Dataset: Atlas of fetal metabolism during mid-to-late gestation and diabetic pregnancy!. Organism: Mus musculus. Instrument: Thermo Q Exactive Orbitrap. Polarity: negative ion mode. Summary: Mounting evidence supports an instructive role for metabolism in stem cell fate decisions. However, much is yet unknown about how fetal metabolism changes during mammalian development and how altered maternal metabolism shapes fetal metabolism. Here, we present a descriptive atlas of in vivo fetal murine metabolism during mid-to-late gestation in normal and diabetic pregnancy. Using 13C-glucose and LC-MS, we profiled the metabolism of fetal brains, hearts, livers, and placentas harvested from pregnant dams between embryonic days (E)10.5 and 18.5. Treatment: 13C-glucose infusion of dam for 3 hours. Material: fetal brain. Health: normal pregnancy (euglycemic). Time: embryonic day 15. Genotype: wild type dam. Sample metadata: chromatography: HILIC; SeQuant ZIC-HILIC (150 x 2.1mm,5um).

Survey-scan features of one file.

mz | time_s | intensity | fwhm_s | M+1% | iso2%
315.0652 | 815 | 1.4e4 | 24 | - | -
262.9064 | 815 | 1.3e4 | 37 | - | -
233.9233 | 818 | 2.4e4 | 145 | - | -
310.9012 | 818 | 2.4e4 | 163 | - | -
292.8905 | 818 | 1.6e4 | 99 | - | -
136.9607 | 822 | 3.1e4 | 229 | - | -
176.9408 | 822 | 3.0e4 | 305 | - | -
208.9336 | 825 | 2.5e4 | 164 | - | -
174.9457 | 828 | 4.4e4 | 172 | - | -
411.0885 | 828 | 3.3e4 | 127 | - | -
184.8949 | 828 | 2.4e4 | 21 | - | -
300.8527 | 828 | 1.8e4 | 24 | - | -
94.9552 | 828 | 1.8e4 | 21 | - | -
260.8729 | 832 | 1.8e5 | 28 | - | -
170.9956 | 832 | 1.2e5 | 305 | - | -
118.9408 | 832 | 1.1e5 | 28 | - | -
206.0456 | 832 | 7.5e4 | 312 | - | -
282.8548 | 832 | 5.5e4 | 28 | - | -
358.8493 | 832 | 2.0e4 | 24 | - | -
322.8470 | 832 | 1.8e4 | 24 | - | -
471.9602 | 832 | 1.6e4 | 28 | - | -
236.9205 | 832 | 1.4e4 | 222 | - | -
276.8466 | 832 | 1.4e4 | 24 | - | -
258.8908 | 832 | 1.4e4 | 247 | - | -
358.8369 | 835 | 2.8e4 | 49 | - | -
378.8420 | 835 | 2.6e4 | 24 | - | -
280.8595 | 835 | 1.4e4 | 25 | - | -
240.8950 | 835 | 1.3e4 | 28 | - | -
196.9275 | 839 | 2.1e4 | 232 | - | -
174.9167 | 839 | 1.3e4 | 222 | - | -
182.9969 | 850 | 2.9e4 | 57 | - | -
158.9240 | 853 | 1.6e5 | 28 | - | -
362.8211 | 853 | 4.3e4 | 25 | - | -
178.9140 | 853 | 3.5e4 | 21 | - | -
325.1832 | 853 | 2.3e4 | 500 | - | -
380.8188 | 853 | 1.4e4 | 28 | - | -
340.8388 | 857 | 1.3e5 | 25 | - | -
407.9006 | 857 | 3.2e4 | 217 | - | -
484.8782 | 857 | 2.1e4 | 53 | - | -
384.8028 | 857 | 1.8e4 | 21 | - | -
388.8907 | 857 | 1.6e4 | 234 | - | -
182.9927 | 860 | 4.9e4 | 21 | - | -
182.9552 | 871 | 8.1e4 | 81 | - | -
250.0359 | 871 | 6.7e4 | 315 | - | -
194.9389 | 871 | 2.9e4 | 285 | - | -
183.0302 | 874 | 6.2e4 | 42 | - | -
182.9303 | 874 | 3.5e4 | 57 | - | -
182.9548 | 878 | 7.6e4 | 67 | - | -
330.9125 | 878 | 1.3e4 | 286 | - | -
198.9076 | 885 | 2.1e4 | 21 | - | -
280.9041 | 885 | 1.8e4 | 288 | - | -
297.1521 | 885 | 1.4e4 | 319 | - | -
398.8229 | 888 | 7.5e4 | 25 | - | -
182.9378 | 888 | 6.9e4 | 17 | - | -
209.8919 | 888 | 2.7e4 | 21 | - | -
123.9450 | 892 | 1.8e4 | 38 | - | -
420.8052 | 892 | 1.4e4 | 21 | - | -
137.0261 | 895 | 1.3e4 | 312 | - | -
140.9641 | 899 | 1.1e5 | 305 | - | -
182.9357 | 899 | 9.4e4 | 21 | - | -
184.9342 | 899 | 2.8e4 | 42 | - | -
268.0704 | 899 | 2.1e4 | 274 | - | -
182.9811 | 906 | 2.0e4 | 35 | - | -
183.0273 | 909 | 8.4e4 | 70 | - | -
182.8954 | 909 | 6.9e4 | 25 | - | -
182.9301 | 909 | 4.0e4 | 21 | - | -
182.9898 | 913 | 8.2e4 | 60 | - | -
235.9526 | 913 | 7.3e4 | 165 | - | -
134.9595 | 913 | 4.1e4 | 456 | - | -
184.9882 | 913 | 2.7e4 | 49 | - | -
148.9604 | 931 | 1.9e4 | 258 | - | -
182.9959 | 934 | 2.6e4 | 91 | - | -
183.0295 | 941 | 7.7e4 | 35 | - | -
182.9379 | 941 | 4.9e4 | 17 | - | -
182.9302 | 941 | 4.1e4 | 35 | - | -
408.8999 | 941 | 1.6e4 | 210 | - | -
182.9559 | 945 | 8.0e4 | 21 | - | -
430.8723 | 945 | 1.6e4 | 228 | - | -
406.9011 | 948 | 1.7e5 | 217 | - | -
392.8622 | 948 | 4.5e4 | 221 | - | -
316.8813 | 948 | 1.4e4 | 196 | - | -
414.8438 | 951 | 3.7e4 | 221 | - | -
95.0037 | 955 | 2.0e4 | 56 | - | -
436.8252 | 955 | 1.5e4 | 228 | - | -
238.8904 | 962 | 2.0e4 | 59 | - | -
182.9355 | 969 | 9.3e4 | 28 | - | -
182.9872 | 969 | 7.9e4 | 45 | - | -
182.9557 | 969 | 7.3e4 | 14 | - | -
184.9319 | 969 | 3.0e4 | 28 | - | -
94.9691 | 969 | 2.2e4 | 38 | - | -
372.9137 | 973 | 1.4e4 | 179 | - | -
183.0278 | 976 | 8.1e4 | 38 | - | -
372.8751 | 976 | 2.2e4 | 161 | - | -
212.9493 | 976 | 1.5e4 | 199 | - | -
182.8963 | 979 | 9.3e4 | 21 | - | -
184.8924 | 979 | 3.0e4 | 87 | - | -
185.0252 | 979 | 2.2e4 | 56 | - | -
94.9544 | 979 | 2.2e4 | 115 | - | -
182.9271 | 979 | 1.4e4 | 42 | - | -
154.9708 | 983 | 2.5e4 | 153 | - | -
158.9746 | 987 | 2.0e4 | 285 | - | -
172.9160 | 990 | 1.4e4 | 295 | - | -
173.9687 | 990 | 1.4e4 | 192 | - | -
328.9240 | 994 | 2.3e5 | 224 | 17 | 11
182.9303 | 994 | 4.3e4 | 52 | - | -
142.9617 | 994 | 1.6e4 | 302 | - | -
276.9254 | 994 | 1.5e4 | 161 | - | -
198.9483 | 994 | 1.4e4 | 217 | - | -
314.8850 | 997 | 1.2e5 | 228 | - | -
132.9828 | 997 | 1.5e4 | 257 | - | -
183.0291 | 1001 | 9.8e4 | 49 | - | -
95.0036 | 1001 | 2.4e4 | 63 | - | -
152.9821 | 1001 | 1.7e4 | 171 | - | -
254.9303 | 1001 | 1.6e4 | 150 | - | -
154.9583 | 1004 | 5.5e4 | 231 | - | -
255.9178 | 1004 | 1.7e4 | 235 | - | -
234.9316 | 1004 | 1.7e4 | 272 | - | -
416.8317 | 1004 | 1.6e4 | 175 | - | -
172.9690 | 1007 | 2.3e5 | 227 | - | -
254.9183 | 1007 | 1.6e5 | 227 | - | -
94.9553 | 1007 | 2.0e4 | 17 | - | -
315.8846 | 1007 | 1.9e4 | 231 | - | -
141.9649 | 1007 | 1.4e4 | 302 | - | -
182.9737 | 1011 | 5.3e4 | 637 | - | -
232.9486 | 1011 | 1.7e4 | 140 | - | -
388.8528 | 1011 | 1.5e4 | 217 | - | -
156.9417 | 1014 | 1.3e5 | 305 | - | -
251.9464 | 1014 | 2.7e4 | 213 | - | -
292.9155 | 1014 | 1.5e4 | 168 | - | -
232.9360 | 1014 | 1.4e4 | 224 | - | -
184.9884 | 1025 | 2.9e4 | 101 | - | -
252.9432 | 1025 | 2.1e4 | 210 | - | -
160.9085 | 1025 | 1.5e4 | 45 | - | -
138.9814 | 1025 | 1.4e4 | 167 | - | -
296.8816 | 1025 | 1.3e4 | 108 | - | -
156.9069 | 1029 | 4.7e4 | 42 | 19 | 33
336.8670 | 1035 | 3.7e4 | 231 | - | -
123.9450 | 1039 | 2.6e4 | 21 | - | -
105.9344 | 1039 | 2.3e4 | 35 | - | -
182.8986 | 1046 | 8.7e4 | 24 | - | -
354.8775 | 1046 | 7.2e4 | 213 | 24 | -
206.9363 | 1046 | 1.7e4 | 282 | - | -
376.8594 | 1049 | 5.6e4 | 90 | - | -
320.8899 | 1049 | 1.7e4 | 59 | - | -
194.9633 | 1049 | 1.4e4 | 101 | - | -
180.9569 | 1053 | 8.2e4 | 292 | 15 | -
306.8964 | 1053 | 2.5e4 | 90 | - | -
194.9511 | 1056 | 1.1e5 | 202 | - | -
312.0103 | 1056 | 5.2e4 | 62 | - | -
290.0284 | 1056 | 3.7e4 | 289 | - | -
272.0180 | 1056 | 2.2e4 | 323 | - | -
288.8944 | 1056 | 2.1e4 | 224 | - | -
520.8078 | 1056 | 2.1e4 | 59 | - | -
222.9140 | 1060 | 9.7e4 | 282 | - | -
276.9006 | 1060 | 2.5e4 | 108 | - | -
294.9107 | 1063 | 4.4e4 | 139 | - | -
189.9574 | 1063 | 1.5e4 | 292 | - | -
246.9290 | 1067 | 9.3e4 | 73 | 12 | 19
300.9157 | 1067 | 3.9e4 | 38 | - | -
316.8923 | 1067 | 2.5e4 | 41 | - | -
260.9226 | 1067 | 2.3e4 | 55 | - | -
460.8413 | 1067 | 2.2e4 | 48 | - | -
323.8732 | 1067 | 2.0e4 | 34 | - | -
442.8300 | 1067 | 2.0e4 | 41 | - | -
332.8726 | 1067 | 1.7e4 | 35 | - | -
286.9216 | 1067 | 1.3e4 | 31 | - | -
328.8779 | 1070 | 5.7e4 | 48 | - | -
224.9147 | 1070 | 4.4e4 | 58 | - | -
312.9009 | 1070 | 4.3e4 | 51 | - | -
234.9439 | 1070 | 4.2e4 | 76 | - | -
262.9073 | 1070 | 3.6e4 | 62 | - | -
426.8540 | 1070 | 2.8e4 | 34 | - | -
342.8717 | 1070 | 2.6e4 | 45 | - | -
288.8862 | 1070 | 2.3e4 | 45 | - | -
182.9462 | 1070 | 2.0e4 | 76 | - | -
382.8639 | 1070 | 2.0e4 | 31 | - | -
343.8698 | 1070 | 1.5e4 | 31 | - | -
548.7934 | 1070 | 1.3e4 | 24 | - | -
264.9076 | 1073 | 3.9e4 | 48 | - | -
377.9817 | 1073 | 3.8e4 | 45 | - | -
368.8674 | 1073 | 3.0e4 | 21 | - | -
448.8356 | 1073 | 3.0e4 | 21 | - | -
378.8721 | 1073 | 2.6e4 | 20 | - | -
482.8234 | 1073 | 2.2e4 | 21 | - | -
330.8798 | 1073 | 1.9e4 | 27 | - | -
266.9284 | 1077 | 9.2e4 | 55 | - | -
291.8944 | 1077 | 6.3e4 | 20 | - | -
250.9197 | 1077 | 4.4e4 | 24 | - | -
394.8490 | 1077 | 4.4e4 | 34 | - | -
388.8639 | 1077 | 3.7e4 | 17 | - | -
421.8491 | 1077 | 3.5e4 | 17 | - | -
418.8647 | 1077 | 3.2e4 | 20 | - | -
352.8930 | 1077 | 3.1e4 | 45 | - | -
318.8873 | 1077 | 3.0e4 | 13 | - | -
434.8409 | 1077 | 3.0e4 | 24 | - | -
370.8715 | 1077 | 2.8e4 | 28 | - | -
292.9080 | 1077 | 2.8e4 | 48 | - | -
239.9288 | 1077 | 2.5e4 | 17 | - | -
283.9055 | 1077 | 2.4e4 | 28 | - | -
335.8817 | 1077 | 2.2e4 | 24 | - | -
500.8120 | 1077 | 2.1e4 | 17 | - | -
417.9741 | 1077 | 1.9e4 | 38 | - | -
454.8376 | 1077 | 1.8e4 | 48 | - | -
304.9003 | 1077 | 1.3e4 | 13 | - | -
372.8922 | 1080 | 7.9e4 | 27 | - | -
356.8839 | 1080 | 7.2e4 | 17 | - | -
373.8840 | 1080 | 6.4e4 | 24 | - | -
344.8757 | 1080 | 6.3e4 | 24 | - | -
332.8999 | 1080 | 6.1e4 | 41 | - | -
438.8637 | 1080 | 5.6e4 | 27 | - | -
409.8658 | 1080 | 5.5e4 | 24 | - | -
417.8544 | 1080 | 5.3e4 | 31 | - | -
303.9015 | 1080 | 5.2e4 | 20 | - | -
364.8718 | 1080 | 5.2e4 | 20 | - | -
336.8874 | 1080 | 5.2e4 | 17 | - | -
397.8580 | 1080 | 5.2e4 | 24 | - | -
389.8695 | 1080 | 5.1e4 | 17 | - | -
311.8900 | 1080 | 4.1e4 | 30 | - | -
306.9208 | 1080 | 3.8e4 | 44 | - | -
523.8182 | 1080 | 3.8e4 | 24 | - | -
477.8327 | 1080 | 3.3e4 | 14 | - | -
320.9020 | 1080 | 3.3e4 | 14 | - | -
436.8430 | 1080 | 2.5e4 | 17 | - | -
474.8308 | 1080 | 2.5e4 | 13 | - | -
540.8186 | 1080 | 2.4e4 | 13 | - | -
416.8626 | 1080 | 2.2e4 | 17 | - | -
210.0792 | 1080 | 1.7e4 | 27 | - | -
398.8708 | 1080 | 1.6e4 | 13 | - | -
544.8271 | 1080 | 1.6e4 | 14 | - | -
258.9084 | 1080 | 1.5e4 | 14 | - | -
366.8839 | 1083 | 5.5e4 | 30 | - | -
386.8795 | 1083 | 4.8e4 | 27 | - | -
333.8974 | 1083 | 4.7e4 | 20 | - | -
462.8476 | 1083 | 4.5e4 | 31 | - | -
503.8220 | 1083 | 4.5e4 | 31 | - | -
450.8403 | 1083 | 4.5e4 | 34 | - | -
442.8509 | 1083 | 4.3e4 | 20 | - | -
384.8748 | 1083 | 4.3e4 | 24 | - | -
576.7996 | 1083 | 3.5e4 | 20 | - | -
515.8295 | 1083 | 3.2e4 | 31 | - | -
346.8869 | 1083 | 3.2e4 | 24 | - | -
441.8617 | 1083 | 2.9e4 | 30 | - | -
101.9793 | 1083 | 2.8e4 | 48 | - | -
313.9014 | 1083 | 2.8e4 | 27 | - | -
470.8363 | 1083 | 2.8e4 | 17 | - | -
406.8688 | 1083 | 2.7e4 | 17 | - | -
568.8113 | 1083 | 2.7e4 | 24 | - | -
555.8093 | 1083 | 2.5e4 | 17 | - | -
513.8207 | 1083 | 2.0e4 | 13 | - | -
383.8767 | 1083 | 2.0e4 | 13 | - | -
566.8023 | 1083 | 1.9e4 | 14 | - | -
588.7893 | 1083 | 1.8e4 | 14 | - | -
621.7921 | 1083 | 1.8e4 | 13 | - | -
100.9725 | 1087 | 8.8e4 | 13 | - | -
182.9547 | 1087 | 8.7e4 | 216 | - | -
495.8338 | 1087 | 5.1e4 | 27 | - | -
399.8691 | 1087 | 4.8e4 | 27 | - | -
558.8143 | 1087 | 4.3e4 | 20 | - | -
419.8653 | 1087 | 4.3e4 | 27 | - | -
452.8508 | 1087 | 4.2e4 | 20 | - | -
548.8151 | 1087 | 3.9e4 | 27 | - | -
538.8186 | 1087 | 3.8e4 | 27 | - | -
478.8557 | 1087 | 3.2e4 | 34 | - | -
122.9603 | 1087 | 2.7e4 | 34 | - | -
556.8040 | 1087 | 2.7e4 | 24 | - | -
182.9964 | 1087 | 2.7e4 | 65 | - | -
641.7758 | 1087 | 1.8e4 | 24 | - | -
94.9549 | 1087 | 1.8e4 | 44 | - | -
841.7156 | 1087 | 1.4e4 | 13 | - | -
546.8228 | 1090 | 2.1e5 | 30 | - | -
654.7853 | 1090 | 1.5e5 | 24 | - | -
484.8489 | 1090 | 1.4e5 | 30 | - | -
802.7382 | 1090 | 1.0e5 | 21 | - | -
314.8988 | 1090 | 1.0e5 | 27 | - | -
101.0117 | 1090 | 1.0e5 | 10 | - | -
453.8485 | 1090 | 1.0e5 | 27 | - | -
100.9579 | 1090 | 9.4e4 | 44 | - | -
908.7034 | 1090 | 9.1e4 | 24 | - | -
401.3683 | 1090 | 8.7e4 | 30 | - | -
368.3824 | 1090 | 7.5e4 | 27 | 61 | -
183.0301 | 1090 | 6.9e4 | 34 | - | -
505.8324 | 1090 | 6.5e4 | 27 | - | -
644.7826 | 1090 | 4.2e4 | 24 | - | -
485.8364 | 1090 | 4.0e4 | 24 | - | -
591.8006 | 1090 | 3.6e4 | 27 | - | -
99.0412 | 1090 | 3.3e4 | 41 | - | -
817.3940 | 1090 | 3.2e4 | 13 | - | -
580.3101 | 1090 | 3.1e4 | 24 | - | -
537.8301 | 1090 | 3.0e4 | 17 | - | -
432.8562 | 1090 | 2.4e4 | 30 | - | -
295.4044 | 1090 | 2.4e4 | 30 | - | -
439.8611 | 1090 | 2.4e4 | 20 | - | -
91.6373 | 1090 | 2.2e4 | 13 | - | -
717.7614 | 1090 | 2.1e4 | 13 | - | -
79.8634 | 1090 | 1.9e4 | 13 | - | -
134.9840 | 1094 | 1.6e5 | 41 | - | -
791.7363 | 1094 | 1.1e5 | 21 | - | -
707.7668 | 1094 | 8.4e4 | 24 | - | -
601.8024 | 1094 | 8.0e4 | 24 | - | -
348.3862 | 1094 | 7.8e4 | 30 | 69 | -
696.7725 | 1094 | 7.3e4 | 21 | - | -
877.7045 | 1094 | 7.3e4 | 21 | 36 | -
178.9741 | 1094 | 7.0e4 | 37 | - | -
897.7013 | 1094 | 6.4e4 | 21 | - | -
666.2775 | 1094 | 5.5e4 | 24 | 63 | -
754.0791 | 1094 | 5.2e4 | 21 | - | -
143.0310 | 1094 | 5.2e4 | 37 | - | -
866.7126 | 1094 | 4.7e4 | 21 | - | -
590.8133 | 1094 | 4.5e4 | 24 | - | -
983.6686 | 1094 | 4.4e4 | 17 | - | -
873.3758 | 1094 | 4.1e4 | 13 | - | -
838.0546 | 1094 | 4.1e4 | 21 | - | -
950.6841 | 1094 | 4.0e4 | 17 | - | -
560.3138 | 1094 | 3.9e4 | 21 | 94 | -
772.2418 | 1094 | 3.3e4 | 17 | 83 | -
655.2858 | 1094 | 3.1e4 | 21 | - | -
184.9530 | 1094 | 3.1e4 | 24 | - | -
140.9321 | 1094 | 3.0e4 | 27 | - | -
621.8134 | 1094 | 2.8e4 | 21 | - | -
714.7545 | 1094 | 2.6e4 | 17 | - | -
611.7970 | 1094 | 2.5e4 | 24 | - | -
694.7595 | 1094 | 2.4e4 | 24 | - | -
664.7785 | 1094 | 2.3e4 | 21 | - | -
739.2559 | 1094 | 2.2e4 | 21 | - | -
972.6783 | 1094 | 2.0e4 | 13 | - | -
685.7712 | 1097 | 2.1e5 | 24 | 18 | -
738.7539 | 1097 | 1.8e5 | 24 | 21 | -
632.7895 | 1097 | 1.6e5 | 24 | 20 | -
100.9952 | 1097 | 1.4e5 | 34 | - | -
771.7405 | 1097 | 1.2e5 | 24 | 22 | -
100.9803 | 1097 | 1.0e5 | 17 | - | -
526.8258 | 1097 | 8.5e4 | 27 | 19 | -
844.7194 | 1097 | 8.3e4 | 17 | - | -
683.4367 | 1097 | 7.5e4 | 21 | - | -
760.7483 | 1097 | 7.4e4 | 21 | - | -
789.4010 | 1097 | 7.2e4 | 17 | - | -
246.9416 | 1097 | 6.5e4 | 24 | - | -
124.0001 | 1097 | 6.2e4 | 34 | - | -
732.0905 | 1097 | 6.0e4 | 17 | - | -
613.2960 | 1097 | 5.6e4 | 24 | 93 | -
746.7468 | 1097 | 5.5e4 | 20 | - | -
767.4115 | 1097 | 5.3e4 | 17 | - | -
188.9291 | 1097 | 5.3e4 | 17 | - | -
749.7578 | 1097 | 4.9e4 | 21 | - | -
100.9886 | 1097 | 4.9e4 | 27 | - | -
719.2607 | 1097 | 4.5e4 | 17 | 76 | -
652.7877 | 1097 | 4.5e4 | 30 | - | -
813.7298 | 1097 | 4.4e4 | 24 | - | -
343.8952 | 1097 | 4.2e4 | 34 | - | -
643.7944 | 1097 | 4.1e4 | 27 | - | -
855.7206 | 1097 | 4.1e4 | 21 | - | -
686.2735 | 1097 | 4.1e4 | 13 | 91 | -
100.9701 | 1097 | 3.9e4 | 34 | - | -
81.9895 | 1097 | 3.4e4 | 37 | - | -
758.7484 | 1097 | 3.4e4 | 24 | - | -
166.9487 | 1097 | 3.3e4 | 24 | - | -
166.9808 | 1097 | 3.2e4 | 17 | - | -
895.3653 | 1097 | 3.1e4 | 13 | - | -
166.8987 | 1097 | 2.9e4 | 27 | - | -
122.9470 | 1097 | 2.9e4 | 21 | - | -
228.9190 | 1097 | 2.8e4 | 17 | - | -
140.9958 | 1097 | 2.8e4 | 17 | - | -
184.8995 | 1097 | 2.7e4 | 27 | - | -
724.7673 | 1097 | 2.6e4 | 21 | - | -
359.8905 | 1097 | 2.5e4 | 30 | - | -
293.9189 | 1097 | 2.5e4 | 30 | - | -
250.9389 | 1097 | 2.4e4 | 21 | - | -
144.9937 | 1097 | 2.2e4 | 31 | - | -
228.9702 | 1097 | 2.2e4 | 21 | - | -
165.0131 | 1097 | 2.2e4 | 14 | - | -
131.9664 | 1097 | 2.2e4 | 17 | - | -
769.7678 | 1097 | 2.0e4 | 17 | - | -
226.9358 | 1097 | 1.8e4 | 14 | - | -
200.9561 | 1101 | 1.9e5 | 51 | - | -
100.0001 | 1101 | 1.8e5 | 27 | - | -
277.9238 | 1101 | 1.5e5 | 31 | - | -
378.8846 | 1101 | 1.1e5 | 34 | - | -
268.9236 | 1101 | 1.1e5 | 27 | - | -
182.9358 | 1101 | 1.0e5 | 75 | - | -
237.9312 | 1101 | 9.1e4 | 27 | - | -
160.9633 | 1101 | 8.3e4 | 37 | - | -
187.9541 | 1101 | 7.8e4 | 21 | - | -
356.9027 | 1101 | 7.2e4 | 24 | - | -
147.9613 | 1101 | 7.1e4 | 27 | - | -
82.9732 | 1101 | 5.6e4 | 51 | - | -
165.9719 | 1101 | 5.4e4 | 24 | - | -
253.9262 | 1101 | 4.5e4 | 24 | - | -
852.7109 | 1101 | 4.1e4 | 17 | - | -
440.8843 | 1101 | 3.9e4 | 30 | - | -
507.8338 | 1101 | 3.2e4 | 27 | - | -
204.9695 | 1101 | 3.0e4 | 17 | - | -
164.9767 | 1101 | 2.8e4 | 24 | - | -
168.9715 | 1101 | 2.6e4 | 21 | - | -
389.8761 | 1101 | 2.3e4 | 17 | - | -
200.0021 | 1101 | 1.5e4 | 533 | - | -
100.9964 | 1104 | 1.2e5 | 10 | - | -
182.9872 | 1104 | 1.2e5 | 31 | - | -
620.7815 | 1104 | 1.0e5 | 14 | - | -
100.9870 | 1104 | 9.8e4 | 37 | - | -
673.7632 | 1104 | 9.8e4 | 14 | - | -
